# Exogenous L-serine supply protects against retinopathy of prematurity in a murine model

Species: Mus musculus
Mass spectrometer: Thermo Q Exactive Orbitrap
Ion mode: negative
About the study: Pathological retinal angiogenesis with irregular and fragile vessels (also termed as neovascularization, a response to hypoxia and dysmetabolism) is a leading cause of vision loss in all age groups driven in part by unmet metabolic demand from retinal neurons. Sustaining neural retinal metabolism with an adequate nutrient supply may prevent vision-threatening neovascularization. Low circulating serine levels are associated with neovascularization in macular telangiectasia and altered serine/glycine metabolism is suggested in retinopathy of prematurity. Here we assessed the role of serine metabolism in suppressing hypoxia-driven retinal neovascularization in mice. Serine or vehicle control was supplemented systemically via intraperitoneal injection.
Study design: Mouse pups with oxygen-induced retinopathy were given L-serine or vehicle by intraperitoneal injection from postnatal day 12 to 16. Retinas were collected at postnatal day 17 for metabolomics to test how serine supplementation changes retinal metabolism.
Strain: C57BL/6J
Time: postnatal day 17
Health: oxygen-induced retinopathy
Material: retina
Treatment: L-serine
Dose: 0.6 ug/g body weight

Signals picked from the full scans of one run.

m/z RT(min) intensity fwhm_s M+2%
252.9134 12.81 6.2e4 7 -
110.0346 12.81 3.6e4 19 -
82.0398 12.81 2.9e4 39 -
124.0501 12.81 2.8e4 18 -
187.1073 12.81 2.1e4 11 -
272.9132 12.81 2.1e4 6 -
213.0880 12.81 1.6e4 39 -
96.0554 12.81 1.3e4 17 -
254.9025 12.83 9.4e4 15 -
340.0113 12.83 4.5e4 7 -
236.8918 12.83 3.7e4 15 -
175.9354 12.83 3.5e4 15 -
156.9252 12.83 2.4e4 12 -
307.1135 12.83 2.2e4 12 -
288.9858 12.83 2.1e4 14 -
243.0167 12.83 1.9e4 8 -
138.0658 12.83 1.8e4 19 -
111.0549 12.83 1.2e4 44 -
588.0736 12.86 8.2e4 8 -
116.0451 12.86 4.6e4 8 -
543.0190 12.86 4.1e4 7 -
137.0390 12.86 4.0e4 8 -
185.8912 12.86 2.1e4 11 -
96.9239 12.86 1.3e4 11 -
250.0920 12.86 1.2e4 8 -
97.0104 12.86 1.2e4 10 -
195.9253 12.88 8.8e4 11 -
293.5326 12.88 2.0e4 10 -
312.0149 12.88 1.7e4 7 -
84.7171 12.88 1.5e4 12 -
152.9943 12.88 1.4e4 10 -
150.0327 12.88 1.2e4 10 -
135.0298 12.88 1.2e4 23 -
118.9405 12.91 6.9e4 11 -
232.8820 12.91 2.3e4 11 -
146.0708 12.91 1.8e4 27 -
176.9154 12.93 7.2e4 11 -
334.1242 12.93 4.0e4 10 -
236.8824 12.93 3.3e4 10 -
254.8930 12.93 2.6e4 10 -
152.9160 12.93 2.2e4 8 -
134.9144 12.93 1.8e4 10 -
84.7157 12.93 1.6e4 12 -
259.8381 12.93 1.6e4 10 -
218.9038 12.93 1.4e4 8 -
198.9176 12.93 1.4e4 8 -
78.3859 12.93 1.4e4 23 -
221.9467 12.93 1.3e4 16 -
100.6816 12.93 1.2e4 8 -
575.0257 12.93 1.2e4 5 -
157.3159 12.93 1.2e4 13 -
88.4894 12.93 1.2e4 11 -
199.1689 12.93 1.2e4 17 -
115.5786 12.93 1.2e4 12 -
196.8837 12.95 3.0e4 12 -
94.9960 12.95 1.4e4 35 -
78.3852 12.95 1.3e4 15 -
69.9173 12.95 1.2e4 10 -
239.1136 12.98 2.2e4 11 -
161.0439 12.98 1.8e4 12 -
426.0208 12.98 1.5e4 15 -
96.9069 12.98 1.4e4 10 -
341.1077 12.98 1.3e4 27 -
158.1171 13.00 3.8e4 13 -
221.0653 13.00 1.8e4 11 -
216.9175 13.00 1.6e4 8 -
439.0750 13.02 6.0e4 7 -
78.9451 13.02 3.3e4 20 -
260.0400 13.02 1.8e4 8 -
259.9598 13.02 1.6e4 5 -
246.0606 13.04 6.7e4 8 -
228.0499 13.04 3.0e4 8 -
288.9484 13.04 2.9e4 8 -
228.9197 13.04 2.2e4 8 -
349.0529 13.04 1.8e4 11 -
482.1268 13.04 1.6e4 8 -
210.9709 13.04 1.4e4 7 -
186.9635 13.04 1.4e4 9 -
176.9344 13.06 4.0e4 13 -
161.9922 13.06 2.3e4 22 -
171.9090 13.06 2.2e4 12 -
80.9620 13.06 1.8e4 13 -
227.1024 13.06 1.7e4 23 -
279.9437 13.06 1.3e4 26 -
217.9877 13.08 8.2e4 24 -
402.0095 13.08 4.5e4 14 -
219.9767 13.08 4.3e4 15 -
154.9735 13.08 3.8e4 11 -
340.9964 13.08 3.5e4 14 -
303.0116 13.08 3.3e4 18 -
296.0069 13.08 2.0e4 29 -
141.0073 13.08 2.0e4 13 -
254.9899 13.08 1.9e4 11 -
184.9842 13.08 1.6e4 31 -
175.9970 13.11 2.9e4 8 -
273.0371 13.11 1.6e4 5 -
742.0667 13.13 4.3e4 9 -
192.5115 13.13 2.2e4 11 -
309.5053 13.13 1.8e4 8 -
94.9623 13.13 1.7e4 15 -
229.0452 13.15 8.9e4 11 -
315.1063 13.15 5.7e4 9 -
272.0642 13.15 2.5e4 12 -
272.0548 13.15 1.2e4 9 -
209.0289 13.17 8.5e4 34 -
387.1164 13.17 4.6e4 11 -
113.0342 13.17 2.2e4 13 -
115.0023 13.20 9.0e4 30 -
135.0284 13.20 3.0e4 32 -
270.0277 13.22 1.3e4 8 -
219.0497 13.22 1.2e4 16 -
167.5028 13.22 1.2e4 9 -
266.0328 13.24 8.8e4 12 -
280.1026 13.24 6.0e4 9 -
131.0348 13.24 5.6e4 10 -
195.0495 13.24 4.9e4 27 -
297.9542 13.24 3.8e4 29 -
176.9344 13.24 3.6e4 21 -
205.8312 13.24 2.0e4 51 -
378.0794 13.24 1.4e4 9 -
146.9920 13.24 1.3e4 13 -
357.9967 13.24 1.3e4 8 -
395.0865 13.24 1.3e4 9 -
244.0450 13.26 7.1e4 9 -
102.0359 13.26 2.2e4 11 -
94.9627 13.26 1.6e4 35 -
226.0343 13.26 1.5e4 8 -
259.9694 13.29 2.8e4 21 -
293.0438 13.31 5.5e4 10 -
112.0390 13.31 2.7e4 29 -
183.9985 13.31 2.3e4 24 -
429.0863 13.35 8.0e4 10 8
190.0165 13.35 1.4e4 26 -
187.0233 13.35 1.3e4 17 -
275.0163 13.35 1.3e4 12 -
304.0597 13.35 1.3e4 10 -
140.9814 13.35 1.2e4 14 -
189.0390 13.37 2.5e4 9 -
298.0226 13.37 2.1e4 21 -
235.0446 13.37 2.1e4 12 -
133.9903 13.37 1.8e4 23 -
252.9135 13.37 1.2e4 18 -
196.8934 13.39 3.2e4 18 -
236.9014 13.42 2.7e4 17 -
314.8789 13.42 2.3e4 10 -
236.9867 13.42 2.1e4 21 -
301.5299 13.42 2.0e4 10 -
314.0175 13.42 1.9e4 24 -
442.0511 13.42 1.5e4 9 -
305.0437 13.42 1.4e4 9 -
216.9271 13.42 1.4e4 17 -
82.9528 13.42 1.3e4 22 -
116.0703 13.44 9.5e4 7 -
289.1142 13.44 9.2e4 9 -
234.9124 13.44 7.3e4 16 -
252.9230 13.44 5.9e4 13 -
254.9121 13.44 5.7e4 18 -
154.9458 13.44 4.6e4 23 -
368.0214 13.44 2.7e4 11 -
350.1015 13.44 2.4e4 9 -
312.8899 13.44 2.2e4 13 -
195.9043 13.44 1.8e4 18 -
330.9004 13.44 1.5e4 10 -
273.0006 13.44 1.4e4 9 -
172.9565 13.46 9.5e4 23 -
116.9815 13.46 6.6e4 16 -
126.9035 13.46 5.0e4 27 -
302.0505 13.46 3.2e4 8 -
196.9928 13.46 2.0e4 27 -
271.1036 13.46 1.3e4 8 -
117.9273 13.48 1.4e4 17 -
157.0127 13.50 1.0e5 8 -
132.0288 13.50 5.5e4 12 -
248.0221 13.50 5.3e4 22 -
204.0321 13.50 3.6e4 23 -
295.9652 13.50 2.7e4 26 -
255.0738 13.50 2.1e4 11 -
96.9858 13.50 1.6e4 33 -
78.9706 13.50 1.3e4 8 -
131.0348 13.53 4.1e4 7 -
145.0505 13.53 4.0e4 20 -
80.9639 13.53 3.9e4 35 -
163.0719 13.53 3.3e4 19 -
323.0765 13.53 2.9e4 10 -
118.0495 13.53 2.1e4 12 -
280.0344 13.55 7.0e4 29 -
363.0335 13.55 1.4e4 8 -
96.9508 13.57 1.7e4 18 -
78.9449 13.57 1.7e4 16 -
95.9605 13.60 9.9e4 20 -
122.9838 13.60 8.6e4 24 -
87.0074 13.60 8.5e4 7 -
152.0103 13.60 6.7e4 20 -
78.9703 13.62 1.6e4 25 -
304.0775 13.62 1.3e4 20 -
190.9718 13.64 7.2e4 11 -
633.1255 13.64 4.0e4 11 -
304.0599 13.64 3.2e4 8 -
168.0417 13.64 3.2e4 24 -
306.0754 13.64 3.1e4 11 -
